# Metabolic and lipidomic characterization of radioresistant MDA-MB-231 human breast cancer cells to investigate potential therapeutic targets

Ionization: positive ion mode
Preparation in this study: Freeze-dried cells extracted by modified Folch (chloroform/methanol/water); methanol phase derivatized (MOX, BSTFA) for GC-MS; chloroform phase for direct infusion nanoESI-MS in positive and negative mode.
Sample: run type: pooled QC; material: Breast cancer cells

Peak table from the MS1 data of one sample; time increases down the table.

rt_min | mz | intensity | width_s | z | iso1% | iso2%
1.26 | 578.2 | 2.1e4 | 1 | - | - | -
1.26 | 593.2 | 2.0e4 | 4 | - | - | -
1.26 | 733.7 | 1.8e4 | 2 | - | - | -
1.26 | 627.2 | 1.3e4 | 1 | - | - | -
1.26 | 537.1 | 1.2e4 | 2 | - | - | -
1.26 | 718.8 | 1.5e4 | 3 | - | - | -
1.26 | 774.1 | 1.3e4 | 3 | - | - | -
1.26 | 721.7 | 1.2e4 | 2 | - | - | -
1.26 | 1043.7 | 1.2e4 | 2 | - | - | -
1.26 | 776.3 | 1.3e4 | 3 | - | - | -
1.26 | 813.5 | 1.4e4 | 1 | - | - | -
1.26 | 895.0 | 1.3e4 | 3 | - | - | -
1.26 | 1041.5 | 1.1e4 | 4 | - | - | -
1.26 | 628.4 | 1.1e4 | 2 | - | - | -
1.27 | 551.3 | 1.4e4 | 1 | - | - | -
1.27 | 671.4 | 1.2e4 | 3 | - | - | -
1.27 | 688.0 | 1.1e4 | 1 | - | - | -
1.27 | 735.1 | 1.3e4 | 2 | - | - | -
1.27 | 618.6 | 1.3e4 | 1 | - | - | -
1.27 | 600.6 | 1.3e4 | 1 | - | - | -
1.27 | 821.4 | 1.7e4 | 2 | - | - | -
1.27 | 823.3 | 1.5e4 | 5 | - | - | -
1.27 | 792.5 | 1.4e4 | 4 | - | - | -
1.27 | 826.1 | 1.2e4 | 2 | - | - | -
1.27 | 1054.1 | 1.2e4 | 7 | - | - | -
1.28 | 774.6 | 1.6e4 | 4 | - | - | -
1.28 | 790.8 | 1.3e4 | 2 | - | - | -
1.28 | 748.7 | 1.3e4 | 1 | - | - | -
1.28 | 522.7 | 1.2e4 | 1 | - | - | -
1.28 | 1029.5 | 1.1e4 | 1 | - | - | -
1.28 | 612.8 | 1.9e4 | 10 | - | - | -
1.28 | 798.5 | 1.3e4 | 2 | - | - | -
1.28 | 984.8 | 1.2e4 | 2 | - | - | -
1.28 | 777.3 | 1.1e4 | 2 | - | - | -
1.28 | 625.3 | 1.6e4 | 2 | - | - | -
1.28 | 752.4 | 1.6e4 | 6 | - | - | -
1.28 | 825.6 | 1.4e4 | 8 | - | - | -
1.28 | 1014.8 | 1.3e4 | 1 | - | - | -
1.28 | 600.1 | 1.2e4 | 2 | - | - | -
1.28 | 1056.9 | 1.1e4 | 3 | - | - | -
